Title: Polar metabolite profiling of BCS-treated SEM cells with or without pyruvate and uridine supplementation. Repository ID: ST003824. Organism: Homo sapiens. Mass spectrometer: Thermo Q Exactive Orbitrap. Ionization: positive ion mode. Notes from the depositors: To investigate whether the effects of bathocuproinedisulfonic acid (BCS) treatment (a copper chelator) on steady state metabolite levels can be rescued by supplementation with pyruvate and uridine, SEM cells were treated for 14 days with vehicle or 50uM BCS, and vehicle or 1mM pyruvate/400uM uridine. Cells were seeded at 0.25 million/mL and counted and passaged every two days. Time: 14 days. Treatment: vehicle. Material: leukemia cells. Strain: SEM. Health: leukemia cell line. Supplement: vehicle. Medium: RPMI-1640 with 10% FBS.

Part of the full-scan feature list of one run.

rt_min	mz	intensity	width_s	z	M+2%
7.84	162.119	7.0e4	9	-	-
7.84	247.057	4.8e4	9	-	-
7.87	229.042	6.2e4	35	-	-
7.87	162.997	4.4e4	36	-	-
7.90	277.101	2.5e5	14	-	-
7.90	597.969	5.5e4	9	-	-
7.92	122.084	4.0e5	6	-	-
7.92	160.133	3.0e5	15	-	-
7.92	134.081	1.4e5	21	-	-
7.92	230.113	9.9e4	17	-	-
7.92	201.086	6.4e4	20	-	-
7.92	161.092	6.3e4	17	-	-
7.92	195.037	5.4e4	8	-	-
7.92	139.119	5.1e4	18	-	-
7.92	216.086	4.8e4	27	-	-
7.92	219.174	4.4e4	23	-	-
7.92	103.039	4.3e4	38	-	-
7.92	289.054	4.2e4	17	-	-
7.92	126.055	4.2e4	38	-	-
7.92	198.112	4.0e4	30	-	-
7.92	131.118	3.8e4	32	-	-
7.95	165.087	4.8e5	6	-	-
7.95	277.088	3.9e5	12	-	-
7.95	221.112	6.0e4	12	-	-
7.95	367.003	5.8e4	12	-	-
7.95	229.081	4.7e4	11	-	-
7.95	201.123	4.6e4	11	-	-
7.95	296.071	4.5e4	17	-	-
7.95	293.062	3.8e4	11	-	-
7.97	144.102	1.3e5	15	-	-
7.97	192.086	1.2e5	11	-	-
7.97	173.164	5.3e4	18	-	-
8.00	336.022	3.1e5	42	-	-
8.00	329.060	2.2e5	8	-	-
8.00	351.041	2.1e5	9	-	-
8.00	275.073	8.2e4	36	-	-
8.00	297.092	6.6e4	17	-	-
8.02	173.092	4.9e5	14	-	-
8.02	202.082	7.3e4	9	-	-
8.07	249.107	3.5e5	15	-	-
8.07	156.101	1.3e5	17	-	-
8.07	255.008	8.2e4	47	-	-
8.07	112.075	6.1e4	21	-	-
8.07	246.071	4.6e4	6	-	-
8.10	244.128	1.3e5	15	-	-
8.12	147.022	6.4e4	29	-	-
8.12	117.113	5.6e4	8	-	-
8.12	274.187	4.4e4	8	-	-
8.15	185.055	5.3e5	11	-	-
8.15	137.034	1.1e5	9	-	-
8.15	209.003	8.8e4	11	-	-
8.15	74.023	8.2e4	11	-	-
8.15	404.058	5.6e4	11	-	-
8.17	385.126	5.0e5	12	1	-
8.17	149.026	4.8e5	11	-	-
8.17	154.043	3.3e5	11	-	-
8.17	205.190	2.9e5	93	-	-
8.17	151.029	2.4e5	32	-	-
8.17	167.045	1.8e5	11	-	-
8.17	178.122	1.7e5	30	-	-
8.17	359.037	1.4e5	12	-	-
8.17	367.091	1.3e5	39	-	-
8.17	171.063	1.2e5	9	-	-
8.17	174.062	1.2e5	8	-	-
8.17	469.274	9.4e4	20	-	-
8.17	166.046	5.2e4	6	-	-
8.17	163.071	5.0e4	9	-	-
8.20	247.128	6.0e5	10	-	-
8.20	106.086	4.9e5	16	-	-
8.20	215.055	2.5e5	21	-	-
8.20	148.096	2.4e5	21	-	-
8.20	214.070	1.8e5	21	-	-
8.20	161.164	1.7e5	68	-	-
8.20	192.040	1.5e5	9	-	-
8.20	331.042	1.5e5	9	-	-
8.20	213.015	8.9e4	6	-	-
8.20	326.087	8.7e4	7	-	-
8.20	129.066	6.2e4	18	-	-
8.20	306.128	6.1e4	7	-	-
8.20	185.164	4.8e4	47	-	-
8.22	256.092	5.2e4	7	-	-
8.22	329.117	5.2e4	24	-	-
8.25	203.102	2.6e5	18	-	-
8.25	413.060	1.7e5	6	-	-
8.25	303.048	1.5e5	7	-	-
8.25	298.092	1.4e5	7	-	-
8.25	788.607	7.0e4	59	-	-
8.25	832.107	5.6e4	6	-	-
8.27	173.020	5.4e5	10	-	-
8.27	285.012	4.3e5	9	-	-
8.27	230.005	3.4e5	19	-	-
8.27	98.984	2.8e5	10	-	-
8.27	514.053	2.1e5	12	-	-
8.27	180.086	2.0e5	15	-	-
8.27	186.076	1.9e5	10	-	-
8.27	366.113	1.7e5	10	-	-
8.27	569.059	1.7e5	7	-	-
8.27	291.020	1.7e5	10	-	-
8.27	250.050	1.6e5	44	-	-
8.27	178.071	1.6e5	16	-	-
